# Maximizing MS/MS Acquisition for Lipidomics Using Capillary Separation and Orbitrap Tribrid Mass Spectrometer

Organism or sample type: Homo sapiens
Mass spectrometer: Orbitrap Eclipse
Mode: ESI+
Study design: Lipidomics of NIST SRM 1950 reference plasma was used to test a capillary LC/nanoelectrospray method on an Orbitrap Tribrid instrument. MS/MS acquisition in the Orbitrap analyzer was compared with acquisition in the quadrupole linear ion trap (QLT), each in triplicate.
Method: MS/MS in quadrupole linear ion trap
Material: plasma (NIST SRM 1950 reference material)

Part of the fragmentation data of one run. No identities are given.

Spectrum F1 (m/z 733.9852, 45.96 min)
{"ms2": [[74.028,444],[96.970,155],[184.097,1000],[185.021,145],[329.903,141],[354.411,160],[381.692,107],[384.673,168],[399.368,142],[401.801,238],[442.804,159],[455.823,114],[467.813,199],[480.951,178],[483.747,131],[485.004,142],[495.002,291],[496.861,219],[498.273,110],[498.881,119],[507.852,143],[510.803,403],[514.365,320],[521.395,106],[525.865,265],[534.905,124],[537.252,161],[543.513,142],[579.303,120],[582.473,139],[604.123,119],[617.155,213],[620.549,139],[656.067,324],[702.013,160],[715.950,139]]}

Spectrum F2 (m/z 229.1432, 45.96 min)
{"ms2": [[54.965,144],[57.002,68],[66.902,24],[69.027,165],[69.999,22],[70.994,28],[73.082,20],[81.006,21],[92.995,22],[95.041,82],[99.083,21],[100.068,1000],[101.081,35],[104.984,49],[107.038,24],[108.051,58],[109.079,44],[111.152,27],[114.009,140],[115.011,103],[121.140,27],[123.140,45],[147.042,39],[150.950,79],[155.096,39],[158.962,26],[173.103,39],[200.965,35]]}

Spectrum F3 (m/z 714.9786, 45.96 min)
{"ms2": [[121.046,98],[355.794,251],[382.675,147],[383.867,1000],[397.798,214],[398.883,179],[399.681,133],[414.939,109],[424.685,257],[425.837,976],[439.929,154],[440.799,274],[467.660,307],[468.048,398],[471.915,120],[482.521,161],[482.824,334],[483.258,213],[508.005,124],[508.834,118],[509.951,946],[513.683,349],[514.290,249],[514.774,262],[520.884,258],[521.243,131],[526.906,142],[535.745,148],[536.046,160],[536.834,104],[541.800,579],[563.096,130],[563.858,191],[577.947,708],[590.809,133],[605.074,349]]}

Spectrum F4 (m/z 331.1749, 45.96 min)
{"ms2": [[54.952,53],[56.925,114],[70.902,100],[80.945,112],[83.110,66],[85.053,37],[88.080,49],[90.975,129],[95.079,95],[96.948,47],[98.931,1000],[107.918,74],[109.139,72],[111.102,76],[117.040,39],[123.157,32],[128.976,32],[145.082,36],[149.055,65],[150.014,54],[161.093,50],[163.008,66],[165.190,55],[174.915,39],[177.023,66],[214.771,28],[224.052,34],[228.867,62],[229.201,26],[237.921,26],[240.947,38],[252.864,34],[261.186,47],[271.129,34],[296.207,35],[313.283,147]]}

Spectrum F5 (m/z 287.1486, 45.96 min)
{"ms2": [[54.901,300],[57.001,480],[62.888,128],[64.895,111],[70.983,238],[72.979,196],[81.023,325],[82.994,203],[88.106,128],[93.086,232],[95.115,684],[99.032,1000],[105.093,226],[107.102,224],[119.012,154],[121.067,254],[123.141,257],[124.940,133],[135.093,355],[143.037,148],[147.029,160],[161.089,322],[163.152,148],[171.183,109],[173.065,137],[174.935,217],[177.100,166],[203.138,175],[213.016,143],[216.884,137],[224.988,157],[227.165,196],[241.168,166],[259.050,149],[269.206,318],[270.978,130]]}

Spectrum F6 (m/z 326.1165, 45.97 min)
{"ms2": [[56.971,192],[59.001,502],[70.952,70],[83.076,35],[85.119,60],[87.026,29],[88.073,105],[89.049,115],[93.058,32],[96.996,34],[99.027,44],[102.133,51],[103.037,30],[115.063,41],[121.074,144],[142.115,35],[149.067,68],[153.153,40],[162.020,27],[165.023,86],[169.089,30],[175.138,48],[183.124,152],[193.114,27],[205.230,34],[223.780,47],[225.971,72],[234.943,50],[240.015,37],[242.000,1000],[256.112,58],[266.097,33],[280.170,34],[281.115,32],[284.010,35],[308.120,79]]}

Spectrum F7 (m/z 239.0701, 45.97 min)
{"ms2": [[57.055,292],[59.009,55],[66.998,46],[69.046,98],[70.993,81],[72.971,380],[80.971,54],[83.061,64],[89.038,356],[91.062,419],[93.098,42],[95.113,142],[97.093,81],[99.034,39],[102.110,50],[105.004,283],[107.055,55],[109.045,97],[119.108,75],[121.032,76],[123.005,115],[125.054,47],[132.942,122],[136.962,55],[140.985,44],[149.089,102],[156.968,40],[161.039,124],[162.964,85],[165.064,85],[178.973,49],[183.144,59],[197.021,73],[203.157,60],[211.065,56],[221.085,1000]]}

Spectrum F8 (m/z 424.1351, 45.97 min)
{"ms2": [[56.978,88],[88.062,96],[99.074,1000],[101.056,62],[102.050,117],[123.128,25],[141.988,63],[169.204,33],[189.982,54],[202.000,39],[211.199,27],[212.022,63],[228.946,28],[238.828,61],[239.225,60],[243.894,37],[250.199,84],[260.263,26],[267.113,52],[298.233,26],[316.322,24],[342.412,27],[351.872,50],[352.273,36],[353.378,233],[353.829,476],[354.295,83],[354.813,27],[355.856,107],[356.865,50],[381.361,39],[381.812,146],[382.244,32],[383.984,38],[406.234,108],[407.203,55]]}

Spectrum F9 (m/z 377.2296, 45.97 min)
{"ms2": [[56.947,67],[60.063,54],[68.926,22],[72.095,27],[87.974,56],[89.042,33],[99.964,51],[102.128,1000],[104.984,54],[123.156,25],[128.832,30],[150.097,24],[151.024,33],[178.882,28],[185.216,23],[216.164,28],[223.176,32],[235.115,22],[271.281,49],[272.844,36],[300.268,21],[314.971,31],[335.033,52],[335.815,22],[336.242,327],[343.291,55],[355.739,23]]}

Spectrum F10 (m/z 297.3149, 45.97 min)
{"ms2": [[54.954,270],[59.032,32],[66.992,25],[72.964,240],[73.904,44],[74.996,76],[81.032,137],[83.116,75],[85.107,75],[91.024,166],[91.963,25],[93.069,74],[94.929,47],[97.008,116],[98.965,28],[107.055,33],[121.072,39],[123.089,53],[125.124,31],[133.052,43],[138.988,27],[193.103,36],[199.230,25],[225.020,280],[226.068,155],[227.015,1000],[227.940,23],[228.800,70],[229.141,106],[230.992,34],[237.081,28],[241.264,32],[269.253,33],[279.122,58],[281.089,120],[283.100,71]]}

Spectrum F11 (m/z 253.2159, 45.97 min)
{"ms2": [[56.954,446],[68.946,300],[71.086,70],[81.004,286],[83.065,228],[85.118,132],[88.046,73],[88.909,141],[97.048,217],[98.935,1000],[109.103,220],[110.958,79],[113.101,63],[121.102,78],[123.008,325],[126.969,89],[133.138,80],[134.956,63],[141.008,410],[147.028,88],[149.048,138],[151.051,166],[153.055,67],[154.892,230],[165.056,87],[169.004,171],[170.962,124],[179.059,241],[197.090,900],[207.142,78],[210.973,167],[225.025,148],[229.005,80],[235.148,282],[236.131,78],[243.010,60]]}

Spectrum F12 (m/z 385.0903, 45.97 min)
{"ms2": [[73.052,109],[91.068,131],[99.072,119],[149.004,191],[167.027,143],[221.137,339],[225.018,904],[226.947,156],[239.070,421],[280.990,27],[283.128,20],[295.053,128],[299.068,175],[313.050,44],[356.727,1000]]}

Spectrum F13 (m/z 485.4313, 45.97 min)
{"ms2": [[58.963,1000],[95.116,30],[102.088,562],[102.911,31],[120.890,28],[123.133,104],[132.895,31],[145.036,37],[171.113,30],[183.982,73],[191.216,36],[202.095,92],[217.015,48],[284.098,58],[284.821,53],[316.078,32],[324.711,31],[338.301,54],[354.980,53],[356.834,61],[357.836,114],[358.779,84],[359.724,50],[365.226,45],[369.039,34],[373.793,299],[384.986,54],[400.460,43],[401.794,312],[419.131,32],[431.226,32],[451.361,30],[457.244,55],[467.103,38],[467.500,36],[468.337,30]]}

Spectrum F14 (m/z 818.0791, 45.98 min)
{"ms2": [[121.140,63],[150.075,83],[183.974,1000],[184.813,59],[185.161,210],[204.162,55],[298.979,138],[327.957,76],[355.687,72],[356.067,68],[372.957,62],[383.837,178],[409.825,81],[425.743,77],[441.718,76],[469.760,97],[477.798,58],[509.842,267],[511.215,73],[521.733,60],[524.798,119],[548.956,83],[550.850,136],[551.982,122],[592.174,64],[606.861,61],[620.859,93],[627.803,85],[632.873,80],[710.096,71],[711.143,102],[713.841,147],[714.752,67],[728.946,78],[800.473,60],[805.862,61]]}

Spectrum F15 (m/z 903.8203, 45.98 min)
{"ms2": [[81.079,70],[83.065,51],[90.943,20],[95.076,72],[97.040,39],[109.113,47],[111.121,32],[121.059,27],[135.018,30],[136.004,23],[137.064,26],[149.094,55],[265.127,91],[266.179,68],[339.347,35],[601.228,22],[601.658,35],[602.552,159],[603.520,406],[604.532,1000],[605.439,29],[605.778,70],[606.558,119],[632.592,22]]}

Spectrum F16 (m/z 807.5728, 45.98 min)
{"ms2": [[86.004,53],[146.849,23],[184.006,1000],[184.978,110],[602.618,36],[624.489,122],[748.548,71]]}

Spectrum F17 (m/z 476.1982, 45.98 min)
{"ms2": [[73.044,196],[88.006,1000],[91.049,184],[101.989,248],[123.151,249],[142.062,682],[148.974,368],[149.880,195],[150.961,268],[167.074,339],[168.074,161],[202.155,198],[222.046,353],[223.150,301],[224.145,329],[224.946,218],[225.898,269],[226.919,360],[227.999,233],[238.931,297],[239.752,246],[240.175,248],[241.038,291],[242.175,199],[283.089,173],[284.211,248],[284.833,265],[297.103,339],[298.135,444],[300.061,237],[301.225,203],[301.983,356],[370.102,245],[371.111,280],[372.142,765],[436.815,178]]}

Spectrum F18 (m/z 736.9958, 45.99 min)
{"ms2": [[74.069,415],[88.101,1000],[184.127,125],[356.423,164],[356.879,443],[383.945,124],[384.679,586],[398.917,207],[399.688,405],[426.822,861],[428.263,194],[440.790,156],[441.964,170],[468.813,643],[469.498,143],[483.526,145],[483.974,327],[496.072,198],[500.860,117],[510.935,680],[513.931,174],[514.863,454],[525.942,518],[537.736,119],[538.066,204],[539.691,126],[542.820,235],[553.105,705],[558.114,235],[577.003,139],[619.945,563],[620.832,139],[631.500,186],[658.900,792],[659.218,565],[718.877,239]]}

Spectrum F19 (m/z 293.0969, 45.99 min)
{"ms2": [[42.943,33],[54.943,48],[59.001,103],[67.030,24],[69.052,24],[71.045,107],[81.068,48],[83.092,43],[84.990,28],[95.032,31],[96.962,58],[101.058,989],[107.123,46],[119.109,43],[121.072,37],[123.014,1000],[131.105,41],[133.051,35],[149.011,342],[153.055,24],[181.009,82],[197.090,194],[201.066,36],[208.993,33],[217.188,57],[219.137,82],[221.142,34],[223.207,42],[233.184,80],[237.275,34],[246.862,50],[251.134,94],[261.243,29],[265.270,25],[274.854,48],[275.317,53]]}

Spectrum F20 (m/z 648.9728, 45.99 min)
{"ms2": [[264.333,531],[357.031,375],[371.861,244],[393.047,137],[395.769,263],[397.779,259],[398.653,209],[398.988,457],[413.696,138],[414.101,201],[422.905,599],[428.348,135],[438.424,159],[439.934,137],[440.770,1000],[441.196,607],[455.541,256],[455.923,460],[464.700,350],[465.091,376],[475.306,180],[479.998,221],[482.834,557],[483.139,281],[496.913,151],[507.014,301],[511.385,185],[511.901,124],[522.069,331],[524.876,130],[532.650,195],[538.914,286],[539.874,132],[549.050,884],[549.658,124],[580.964,398]]}

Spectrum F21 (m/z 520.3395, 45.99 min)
{"ms2": [[59.942,43],[74.008,29],[86.082,65],[88.093,207],[102.105,1000],[109.053,27],[124.863,34],[133.137,26],[148.937,36],[159.187,138],[168.069,49],[184.023,994],[216.170,32],[221.065,58],[221.908,30],[227.004,64],[239.171,38],[239.940,30],[241.074,34],[258.159,34],[264.252,136],[281.891,31],[284.992,34],[298.817,148],[299.134,33],[299.970,146],[300.936,27],[358.248,32],[429.208,31],[434.904,37],[444.349,30],[454.352,28],[502.211,113],[502.571,57],[503.147,34],[503.454,45]]}

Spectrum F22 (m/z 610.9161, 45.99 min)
{"ms2": [[73.062,120],[84.984,54],[91.082,60],[148.882,65],[167.879,55],[221.212,79],[222.198,93],[226.013,58],[239.077,146],[240.102,237],[284.825,90],[285.138,162],[286.136,159],[298.904,175],[300.035,141],[346.209,74],[355.059,597],[355.392,136],[356.094,1000],[356.779,77],[358.937,56],[378.930,87],[385.036,68],[393.743,77],[416.123,94],[419.127,66],[419.949,73],[426.733,205],[468.859,100],[483.805,115],[490.078,88],[510.766,96],[511.141,128],[514.577,82],[515.041,168],[542.858,68]]}

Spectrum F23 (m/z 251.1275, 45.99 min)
{"ms2": [[56.890,150],[58.937,1000],[81.083,25],[95.008,122],[98.952,250],[105.069,29],[106.997,34],[109.118,26],[120.033,64],[121.125,29],[122.981,34],[133.044,27],[135.158,29],[148.958,177],[152.912,62],[162.997,27],[175.072,25],[177.151,36],[187.073,23],[190.979,46],[195.066,42],[205.098,32],[209.127,36],[233.129,106]]}

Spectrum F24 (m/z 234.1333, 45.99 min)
{"ms2": [[42.922,24],[57.009,1000],[59.000,26],[81.017,38],[95.064,48],[101.065,44],[107.079,27],[109.123,44],[121.153,22],[123.039,80],[133.015,40],[147.170,22],[161.015,27],[173.070,21],[173.916,21],[175.065,63],[177.151,21],[179.100,930],[189.240,22],[193.163,30],[217.146,77],[218.064,31],[219.046,37]]}

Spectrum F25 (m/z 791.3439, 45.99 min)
{"ms2": [[76.047,22],[81.038,31],[88.025,28],[102.091,83],[121.088,36],[141.853,22],[179.093,27],[184.089,1000],[202.065,26],[264.124,42],[267.183,34],[285.212,27],[313.311,29],[314.307,371],[315.242,454],[315.691,46],[375.419,30],[400.736,51],[475.552,45],[519.487,53],[521.323,33],[553.722,44],[560.800,23],[570.696,30],[575.482,22],[603.244,31],[619.477,32],[651.466,38],[698.117,44],[703.166,28],[705.292,22],[721.886,22],[739.691,40],[742.222,26],[775.084,99],[775.597,52]]}

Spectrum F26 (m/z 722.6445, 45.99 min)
{"ms2": [[74.030,1000],[85.058,53],[97.013,49],[102.104,55],[147.007,84],[184.023,37],[223.754,22],[284.277,24],[342.167,25],[369.350,48],[370.875,34],[393.430,20],[408.706,29],[425.101,32],[443.696,23],[448.242,24],[470.812,27],[509.811,23],[510.824,29],[537.938,46],[545.008,44],[547.404,23],[553.862,20],[576.613,54],[598.248,27],[598.553,160],[598.868,22],[612.730,31],[616.421,33],[623.599,48],[658.151,33],[662.414,20],[669.593,26],[686.501,25],[687.851,25],[705.677,38]]}

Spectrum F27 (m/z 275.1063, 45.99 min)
{"ms2": [[44.955,76],[56.944,184],[69.043,55],[71.045,127],[81.062,127],[85.070,61],[87.047,40],[95.105,40],[96.942,83],[98.981,42],[105.024,1000],[107.021,82],[109.075,155],[111.089,63],[121.069,55],[123.152,226],[135.080,157],[137.145,75],[143.117,64],[147.135,130],[149.034,222],[151.024,81],[160.906,71],[161.209,41],[163.044,83],[173.003,146],[188.941,39],[190.967,84],[193.221,39],[197.046,489],[200.985,62],[203.247,61],[217.275,58],[232.238,40],[233.091,124],[257.194,313]]}

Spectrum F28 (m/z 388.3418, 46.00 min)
{"ms2": [[56.930,85],[58.923,23],[71.099,197],[73.071,92],[74.057,42],[83.008,40],[89.029,34],[91.040,62],[100.912,167],[110.987,640],[129.100,1000],[147.053,504],[148.991,36],[149.941,64],[167.012,22],[168.043,26],[169.065,38],[221.914,30],[223.018,70],[224.154,34],[225.043,52],[225.980,120],[227.048,94],[228.015,87],[228.807,28],[238.973,29],[240.078,78],[241.074,76],[259.137,30],[283.167,32],[284.984,92],[302.010,37],[353.141,25],[355.128,117],[370.101,30],[371.300,27]]}

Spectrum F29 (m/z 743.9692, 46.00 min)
{"ms2": [[354.993,54],[356.775,85],[384.823,98],[400.072,60],[400.699,164],[412.693,583],[415.231,63],[426.793,131],[427.683,268],[428.216,54],[441.829,120],[454.287,47],[454.701,265],[455.045,182],[469.825,222],[470.489,47],[470.994,67],[484.031,90],[496.678,224],[497.089,423],[511.820,686],[512.322,115],[514.825,74],[515.705,57],[525.992,129],[536.656,65],[538.559,58],[539.004,1000],[543.782,88],[561.980,67],[565.061,56],[578.801,316],[611.691,48],[620.911,850],[621.434,109],[701.746,61]]}

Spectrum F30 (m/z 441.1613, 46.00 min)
{"ms2": [[99.119,1000],[102.074,62],[111.134,22],[159.043,46],[351.996,349],[352.437,53],[354.823,32],[356.781,239],[370.681,105],[371.010,54],[381.225,62],[398.445,25],[398.910,43]]}
